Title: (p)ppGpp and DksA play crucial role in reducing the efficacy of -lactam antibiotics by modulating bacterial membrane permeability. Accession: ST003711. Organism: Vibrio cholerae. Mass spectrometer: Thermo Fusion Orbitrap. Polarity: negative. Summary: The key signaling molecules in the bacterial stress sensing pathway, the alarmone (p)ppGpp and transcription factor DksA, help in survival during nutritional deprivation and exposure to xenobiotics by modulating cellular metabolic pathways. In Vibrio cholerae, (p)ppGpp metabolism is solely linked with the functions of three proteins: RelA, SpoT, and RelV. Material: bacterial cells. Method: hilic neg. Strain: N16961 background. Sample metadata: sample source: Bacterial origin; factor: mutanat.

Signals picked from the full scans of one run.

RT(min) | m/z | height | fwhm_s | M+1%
15.13 | 75.0086 | 3.8e4 | 98 | -
15.13 | 382.8864 | 6.8e3 | 25 | -
15.13 | 131.0348 | 6.4e3 | 215 | -
15.15 | 201.0255 | 4.9e4 | 65 | 8
15.15 | 171.1026 | 4.0e4 | 391 | -
15.15 | 127.0011 | 3.5e4 | 25 | -
15.15 | 150.9479 | 4.6e3 | 63 | -
15.18 | 116.9723 | 5.0e4 | 30 | -
15.18 | 128.0352 | 1.6e4 | 729 | -
15.18 | 121.0405 | 4.9e3 | 60 | -
15.24 | 492.8368 | 6.7e3 | 151 | -
15.24 | 664.7648 | 5.1e3 | 25 | -
15.27 | 412.9574 | 8.1e3 | 198 | -
15.27 | 223.0201 | 4.8e3 | 70 | -
15.30 | 110.8988 | 4.1e4 | 88 | -
15.30 | 102.0195 | 1.1e4 | 554 | -
15.30 | 648.7909 | 5.1e3 | 179 | -
15.33 | 98.9667 | 5.2e4 | 12 | -
15.33 | 240.9165 | 9.3e3 | 72 | -
15.33 | 306.8535 | 6.1e3 | 146 | -
15.33 | 120.9276 | 5.0e3 | 228 | -
15.39 | 179.0381 | 2.2e4 | 419 | -
15.39 | 386.8649 | 1.0e4 | 343 | -
15.39 | 173.5503 | 6.3e3 | 26 | -
15.45 | 108.0203 | 5.3e3 | 61 | -
15.48 | 686.8116 | 4.7e3 | 42 | -
15.48 | 114.0559 | 4.6e3 | 81 | -
15.50 | 143.0712 | 3.9e4 | 118 | -
15.50 | 254.9680 | 2.0e4 | 743 | -
15.50 | 100.0038 | 9.2e3 | 149 | -
15.50 | 426.8777 | 4.7e3 | 58 | -
15.56 | 123.0086 | 5.5e3 | 70 | -
15.59 | 127.0011 | 3.5e4 | 30 | -
15.59 | 180.8400 | 6.2e3 | 58 | -
15.59 | 566.7695 | 5.0e3 | 46 | -
15.62 | 75.0086 | 3.9e4 | 35 | -
15.62 | 134.0471 | 3.3e4 | 37 | -
15.65 | 522.7795 | 5.0e3 | 49 | -
15.65 | 588.7514 | 4.7e3 | 74 | -
15.71 | 98.9667 | 5.2e4 | 26 | -
